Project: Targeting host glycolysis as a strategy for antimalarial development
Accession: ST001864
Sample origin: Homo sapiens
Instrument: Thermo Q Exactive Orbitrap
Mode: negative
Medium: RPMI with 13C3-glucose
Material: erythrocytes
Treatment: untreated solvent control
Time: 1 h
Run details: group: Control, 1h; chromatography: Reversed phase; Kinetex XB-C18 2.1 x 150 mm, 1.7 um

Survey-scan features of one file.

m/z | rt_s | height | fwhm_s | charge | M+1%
60.016 | 2 | 1.6e6 | 12 | - | -
68.013 | 2 | 1.4e6 | 3 | - | -
60.016 | 4 | 1.4e6 | 3 | - | -
83.023 | 4 | 1.2e6 | 5 | - | -
68.012 | 9 | 1.4e6 | 8 | - | -
74.023 | 9 | 2.3e5 | 9 | - | -
136.050 | 12 | 9.7e4 | 10 | - | -
75.007 | 13 | 7.9e5 | 9 | - | -
60.016 | 13 | 1.3e6 | 2 | 1 | 1
134.895 | 13 | 1.1e4 | 17 | - | -
106.917 | 14 | 9.4e3 | 16 | - | -
60.016 | 15 | 1.3e6 | 3 | 1 | 1
136.050 | 15 | 1.0e5 | 6 | - | -
83.023 | 16 | 1.2e6 | 5 | - | -
85.003 | 16 | 8.0e5 | 6 | - | -
74.023 | 17 | 2.4e5 | 13 | - | -
60.016 | 18 | 1.4e6 | 5 | 1 | 1
75.007 | 21 | 7.5e5 | 6 | - | -
136.050 | 21 | 8.9e4 | 3 | - | -
60.018 | 23 | 2.7e4 | 5 | - | -
60.015 | 24 | 1.6e6 | 16 | - | -
75.007 | 24 | 8.2e5 | 6 | - | -
65.997 | 24 | 3.0e5 | 24 | - | -
68.013 | 25 | 1.4e6 | 3 | - | -
68.012 | 27 | 1.5e6 | 6 | - | -
61.019 | 27 | 1.8e4 | 4 | - | -
164.070 | 29 | 9.3e3 | 47 | - | -
75.007 | 30 | 8.1e5 | 8 | - | -
74.023 | 30 | 2.5e5 | 6 | - | -
178.043 | 30 | 9.1e3 | 25 | - | -
180.049 | 31 | 9.3e3 | 45 | - | -
97.028 | 31 | 9.1e3 | 50 | - | -
83.023 | 32 | 1.2e6 | 5 | - | -
98.023 | 32 | 7.0e5 | 10 | - | -
74.023 | 32 | 2.6e5 | 4 | - | -
115.075 | 32 | 1.4e5 | 19 | - | -
91.028 | 32 | 1.0e5 | 7 | - | -
136.050 | 32 | 9.8e4 | 13 | - | -
68.012 | 33 | 1.5e6 | 7 | - | -
85.003 | 33 | 8.3e5 | 5 | - | -
65.997 | 33 | 2.9e5 | 9 | - | -
137.045 | 33 | 1.2e4 | 22 | - | -
85.003 | 36 | 7.5e5 | 3 | - | -
95.979 | 36 | 9.1e3 | 6 | - | -
115.030 | 37 | 9.2e3 | 8 | - | -
65.997 | 39 | 2.9e5 | 3 | - | -
85.003 | 39 | 8.2e5 | 4 | - | -
75.007 | 39 | 8.1e5 | 9 | - | -
98.023 | 39 | 7.2e5 | 6 | - | -
136.050 | 39 | 9.4e4 | 6 | - | -
61.019 | 40 | 2.0e4 | 7 | - | -
60.018 | 42 | 2.8e4 | 4 | - | -
210.921 | 42 | 9.2e3 | 28 | - | -
91.028 | 44 | 1.0e5 | 10 | - | -
167.056 | 44 | 9.3e3 | 26 | - | -
65.997 | 45 | 2.9e5 | 11 | - | -
60.016 | 45 | 1.6e6 | 3 | - | -
74.023 | 45 | 2.5e5 | 17 | - | -
203.082 | 46 | 1.8e5 | 19 | 1 | 11
137.045 | 47 | 1.2e4 | 9 | - | -
60.015 | 48 | 1.8e6 | 18 | - | -
250.144 | 48 | 1.1e4 | 38 | - | -
370.922 | 48 | 9.9e3 | 18 | - | -
91.028 | 49 | 9.8e4 | 3 | - | -
157.010 | 49 | 9.2e3 | 26 | - | -
260.104 | 49 | 9.1e3 | 12 | - | -
137.053 | 49 | 9.4e3 | 59 | - | -
223.118 | 49 | 9.0e3 | 24 | - | -
88.047 | 50 | 9.4e3 | 41 | - | -
68.012 | 51 | 1.4e6 | 4 | - | -
60.018 | 51 | 2.6e4 | 5 | - | -
208.061 | 51 | 1.0e4 | 16 | - | -
65.997 | 52 | 3.0e5 | 9 | - | -
136.050 | 52 | 1.0e5 | 13 | - | -
118.925 | 52 | 2.4e4 | 43 | - | -
68.012 | 52 | 1.5e6 | 3 | - | -
98.023 | 52 | 7.5e5 | 13 | - | -
92.024 | 52 | 2.8e5 | 25 | - | -
152.045 | 52 | 6.2e4 | 16 | - | -
369.925 | 52 | 1.1e4 | 17 | - | -
106.979 | 52 | 9.9e3 | 40 | - | -
60.016 | 53 | 1.5e6 | 3 | - | -
83.023 | 54 | 1.2e6 | 11 | - | -
60.018 | 56 | 2.7e4 | 6 | - | -
213.149 | 56 | 1.2e4 | 18 | - | -
269.248 | 56 | 1.1e4 | 19 | - | -
228.204 | 56 | 1.0e4 | 40 | - | -
159.047 | 56 | 9.3e3 | 19 | - | -
127.997 | 56 | 9.0e3 | 26 | - | -
232.869 | 56 | 9.0e3 | 15 | - | -
115.075 | 57 | 1.4e5 | 23 | - | -
151.061 | 57 | 1.0e4 | 7 | - | -
83.023 | 58 | 1.3e6 | 9 | - | -
68.012 | 58 | 1.2e6 | 5 | - | -
68.012 | 60 | 1.5e6 | 4 | - | -
83.023 | 60 | 1.3e6 | 3 | - | -
85.003 | 60 | 8.7e5 | 5 | - | -
75.007 | 60 | 8.4e5 | 5 | - | -
98.023 | 60 | 7.3e5 | 7 | - | -
72.991 | 60 | 5.0e5 | 16 | - | -
113.034 | 60 | 3.3e5 | 47 | - | -
65.997 | 60 | 3.1e5 | 14 | - | -
92.024 | 60 | 2.7e5 | 13 | - | -
74.023 | 60 | 2.7e5 | 9 | - | -
136.050 | 61 | 1.0e5 | 9 | - | -
91.028 | 61 | 9.8e4 | 14 | - | -
225.087 | 61 | 9.4e3 | 17 | - | -
83.023 | 63 | 1.2e6 | 6 | - | -
98.023 | 63 | 6.6e5 | 6 | - | -
95.979 | 63 | 9.2e3 | 19 | - | -
305.068 | 65 | 4.3e4 | 5 | - | -
611.144 | 65 | 3.3e4 | 4 | - | -
197.807 | 66 | 8.4e5 | 3 | - | -
195.810 | 66 | 6.1e5 | 3 | - | -
199.804 | 66 | 3.9e5 | 3 | - | -
211.928 | 66 | 6.7e4 | 2 | - | -
210.930 | 66 | 4.7e4 | 3 | - | -
134.893 | 67 | 6.9e6 | 4 | - | -
146.044 | 67 | 5.9e6 | 3 | 1 | 5
132.029 | 67 | 4.5e6 | 3 | 1 | 4
195.050 | 67 | 4.0e6 | 3 | 1 | 7
136.890 | 67 | 2.2e6 | 4 | - | -
163.839 | 67 | 1.5e6 | 3 | - | -
165.836 | 67 | 1.5e6 | 3 | - | -
128.034 | 67 | 9.1e5 | 5 | - | -
135.893 | 67 | 8.0e5 | 4 | - | -
162.841 | 67 | 7.9e5 | 3 | - | -
92.926 | 67 | 7.4e5 | 2 | - | -
164.838 | 67 | 6.8e5 | 3 | - | -
191.055 | 67 | 5.6e5 | 3 | - | -
167.833 | 67 | 4.9e5 | 3 | - | -
165.039 | 67 | 4.6e5 | 3 | - | -
162.838 | 67 | 3.7e5 | 3 | - | -
132.899 | 67 | 3.6e5 | 4 | - | -
166.834 | 67 | 2.6e5 | 3 | - | -
137.890 | 67 | 2.4e5 | 4 | - | -
259.022 | 67 | 2.0e5 | 3 | - | -
318.076 | 67 | 1.9e5 | 3 | - | -
425.080 | 67 | 1.6e5 | 3 | - | -
102.054 | 67 | 1.5e5 | 3 | - | -
262.032 | 67 | 1.3e5 | 2 | - | -
203.066 | 67 | 1.2e5 | 2 | - | -
115.002 | 67 | 9.8e4 | 3 | - | -
267.072 | 67 | 9.4e4 | 5 | - | -
171.005 | 67 | 7.7e4 | 2 | - | -
247.093 | 67 | 6.9e4 | 2 | - | -
260.088 | 67 | 6.6e4 | 2 | - | -
250.093 | 67 | 6.3e4 | 2 | - | -
138.889 | 67 | 5.3e4 | 3 | - | -
217.082 | 67 | 5.1e4 | 3 | - | -
233.077 | 67 | 5.0e4 | 2 | - | -
133.013 | 67 | 4.7e4 | 2 | - | -
300.048 | 67 | 4.2e4 | 2 | - | -
274.104 | 67 | 4.0e4 | 2 | - | -
171.040 | 67 | 4.0e4 | 3 | - | -
147.028 | 67 | 3.2e4 | 4 | - | -
261.037 | 67 | 2.4e4 | 2 | - | -
142.971 | 68 | 5.7e5 | 2 | - | -
78.957 | 68 | 4.6e5 | 3 | - | -
160.841 | 68 | 4.0e5 | 3 | - | -
177.039 | 68 | 3.8e5 | 3 | - | -
290.088 | 68 | 2.9e5 | 3 | - | -
200.932 | 68 | 2.5e5 | 5 | - | -
204.004 | 68 | 1.8e5 | 3 | - | -
189.988 | 68 | 1.7e5 | 3 | - | -
88.986 | 68 | 1.5e5 | 3 | - | -
99.924 | 68 | 1.3e5 | 3 | - | -
275.054 | 68 | 3.5e4 | 3 | - | -
188.022 | 68 | 2.8e4 | 3 | - | -
94.923 | 68 | 1.0e7 | 3 | - | -
96.920 | 68 | 1.7e6 | 3 | - | -
150.885 | 68 | 1.2e6 | 3 | - | -
152.882 | 68 | 1.2e6 | 3 | - | -
131.045 | 68 | 5.5e5 | 5 | - | -
104.033 | 68 | 3.3e5 | 5 | - | -
154.927 | 68 | 2.1e5 | 3 | - | -
181.037 | 68 | 1.4e5 | 2 | - | -
92.926 | 69 | 1.3e7 | 3 | - | -
102.955 | 69 | 4.4e6 | 3 | - | -
108.900 | 69 | 3.7e6 | 3 | - | -
110.897 | 69 | 2.4e6 | 3 | - | -
104.952 | 69 | 1.4e6 | 3 | - | -
146.982 | 69 | 7.5e5 | 3 | - | -
203.020 | 69 | 5.4e5 | 3 | - | -
112.894 | 69 | 3.6e5 | 3 | - | -
205.017 | 69 | 1.7e5 | 3 | - | -
258.892 | 69 | 1.7e5 | 3 | - | -
161.993 | 69 | 1.2e5 | 4 | - | -
248.863 | 69 | 1.1e5 | 4 | - | -
189.004 | 69 | 1.1e5 | 3 | - | -
197.021 | 69 | 3.7e4 | 4 | - | -
89.023 | 70 | 9.1e6 | 7 | 1 | 5
116.971 | 70 | 5.4e6 | 4 | 1 | 2
145.060 | 70 | 2.9e6 | 5 | 1 | 6
112.984 | 70 | 1.8e6 | 3 | - | -
118.929 | 70 | 8.2e5 | 3 | - | -
124.006 | 70 | 6.3e5 | 3 | - | -
272.098 | 70 | 4.6e5 | 3 | - | -
269.088 | 70 | 3.9e5 | 4 | - | -
157.010 | 70 | 3.8e5 | 3 | - | -
